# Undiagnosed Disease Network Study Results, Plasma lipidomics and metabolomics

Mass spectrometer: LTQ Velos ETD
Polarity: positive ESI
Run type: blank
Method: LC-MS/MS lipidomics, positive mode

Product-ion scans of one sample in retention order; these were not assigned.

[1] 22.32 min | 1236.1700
# main peaks (15-100%)
1187.1792 / 1129.0338 / 1201.2839 / 1219.3937 / 1113.2251 / 1099.1997 / 1218.6891 / 1203.2928
# other peaks (0-15%)
1202.5979 / 1025.2581 / 1200.3417 / 1129.8405 / 1011.1799 / 1217.4342 / 1220.1754 / 1204.4966 / 937.1819

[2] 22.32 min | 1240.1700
# main peaks (15-100%)
1191.1189 / 1133.0779 / 1223.0701 / 1205.0908 / 1103.1222 / 1117.2627 / 1207.1021
# other peaks (0-15%)
1116.5405 / 1132.1270 / 1221.9131 / 1131.0720 / 1115.4850 / 1102.3608 / 1203.8199 / 1205.9233 / 1029.1270 / 1101.2047 / 1223.9187 / 1013.9695 / 1118.9788 / 968.7167 / 1133.9796 / 1026.3168 / 1224.7861 / 755.5765 / 1129.9479

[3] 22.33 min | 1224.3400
# main peaks (15-100%)
1189.3977 / 430.2189 / 1188.1174 / 447.2386 / 1191.2449 / 504.2698
# other peaks (0-15%)
503.5137 / 896.0905 / 431.3442 / 1207.0000 / 853.7607 / 341.1801 / 283.1658 / 812.1689 / 852.2626 / 1194.2860 / 1110.2417 / 979.1056 / 1169.3263 / 445.5182 / 1119.4359 / 432.3139 / 701.3776 / 726.4219 / 577.3326 / 523.2897 / 1034.1932 / 548.3968

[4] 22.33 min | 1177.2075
# main peaks (15-100%)
1129.0522 / 1161.2030 / 1145.1046 / 1041.1667 / 1055.2462
# other peaks (0-15%)
1160.0385 / 967.1727 / 1143.1869 / 1071.0963 / 1040.2723 / 953.0499 / 1129.6709 / 1162.4586 / 1087.8635 / 999.7255 / 1054.1707 / 1142.1237 / 907.2448 / 799.8909 / 833.1086 / 343.0490 / 1120.9761 / 872.0884 / 883.9238 / 1073.5887 / 1070.0250 / 1136.1887 / 832.2075

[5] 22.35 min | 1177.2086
# main peaks (15-100%)
1128.3252 / 1160.3818 / 1040.1703 / 1144.0581 / 1127.6105 / 1054.2942 / 1159.6497
# other peaks (0-15%)
1142.0864 / 1158.7183 / 1039.1444 / 1070.3452 / 1069.4752 / 952.2522 / 1087.2316 / 1053.1132 / 951.6091 / 966.2515 / 965.1047 / 889.0090 / 967.1586 / 1015.0341 / 572.1578 / 1089.1621 / 599.4748 / 1103.0621 / 758.1700 / 281.9869 / 818.1682

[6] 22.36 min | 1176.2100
# main peaks (15-100%)
1127.1653 / 1159.2537 / 1143.2183 / 1039.2278
# other peaks (0-15%)
1053.3655 / 1158.1830 / 1069.2288 / 965.1548 / 951.2598 / 1141.4833 / 1052.7257 / 1088.2284 / 905.2707 / 743.1198 / 1128.1832 / 831.3223 / 622.8172 / 1014.2112 / 1015.7900 / 776.6254 / 929.9623 / 849.9116 / 1086.2963 / 1145.2637 / 796.8943 / 1046.1074

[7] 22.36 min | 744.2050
# main peaks (15-100%)
281.0510 / 299.0616 / 341.0180 / 149.0449 / 359.0283 / 415.0367 / 221.0845 / 355.0700 / 225.0430 / 344.9765 / 285.0095 / 239.0950
# other peaks (0-15%)
147.0657 / 326.9657 / 429.0890 / 167.0554 / 207.0324 / 475.0035 / 400.9856 / 266.9992 / 283.0307 / 223.0639 / 460.9505 / 324.9864 / 295.1028 / 342.9970 / 418.9956 / 209.0113

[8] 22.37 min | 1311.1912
# main peaks (15-100%)
1277.3503 / 1189.2283 / 1204.7281 / 1227.5278 / 1295.0377 / 1293.7898 / 1295.7792 / 1263.3357 / 1032.0978 / 1101.3898 / 1279.2887 / 1268.1501 / 1274.7693 / 886.6479 / 1114.8448 / 355.1743 / 868.9177 / 1249.2549 / 1172.2843 / 1055.2223 / 1096.0569 / 473.2665 / 499.5036 / 1238.2690 / 690.5699 / 1270.9253 / 918.4522 / 899.9648

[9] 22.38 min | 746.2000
# main peaks (15-100%)
149.0448 / 281.0506 / 299.0614 / 341.0175 / 359.0281 / 221.0843 / 417.0344 / 283.0480 / 361.0255 / 343.0161 / 225.0428 / 301.0584 / 355.0689 / 300.0619 / 415.0360 / 357.0670 / 282.0513 / 342.0171 / 360.0283 / 416.0372 / 356.0700 / 239.0948 / 223.0807 / 167.0550 / 147.0656
# other peaks (0-15%)
151.0409 / 285.0098 / 222.0845

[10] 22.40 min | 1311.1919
# main peaks (15-100%)
1204.2162 / 1187.9703 / 1276.2324 / 1294.1263 / 1293.2125 / 1251.5900 / 1223.2628 / 1262.0631 / 833.5406 / 1295.1227 / 1225.9609 / 1249.5251 / 790.8517 / 1089.3583 / 487.4414 / 354.8951 / 1292.5176 / 1196.8047 / 397.2492
# other peaks (0-15%)
1113.6256 / 1265.9736 / 607.4604 / 895.5267 / 515.1910 / 1015.0455 / 1268.7693 / 460.9228 / 1025.2621

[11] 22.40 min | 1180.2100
# main peaks (15-100%)
1131.2542 / 1163.2529 / 1043.2531 / 1147.2340 / 1057.3093
# other peaks (0-15%)
1146.3516 / 1145.2229 / 1162.3171 / 1041.2684 / 1072.4390 / 1056.6101 / 693.8002 / 1038.0784 / 954.2040 / 1120.6548 / 1143.6555 / 1079.6093 / 1090.3585 / 744.7535 / 969.1935 / 654.7034 / 1073.3684 / 1095.0375 / 499.3323 / 1042.1729 / 760.1589 / 1137.2316 / 672.1672

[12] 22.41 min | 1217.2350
# main peaks (15-100%)
1157.8569 / 1114.2809 / 1185.8170 / 1133.4479 / 1199.9852 / 1200.7614 / 699.7087 / 467.2318 / 1182.2274 / 1130.8878 / 311.2859 / 1073.8905 / 1063.2031 / 882.7604 / 799.2559 / 956.0428 / 832.8726 / 1060.3319 / 681.6089 / 673.6295 / 1044.7950 / 1053.5391 / 469.2719 / 808.0895 / 840.5616 / 1045.5476 / 1117.5525 / 1115.4637
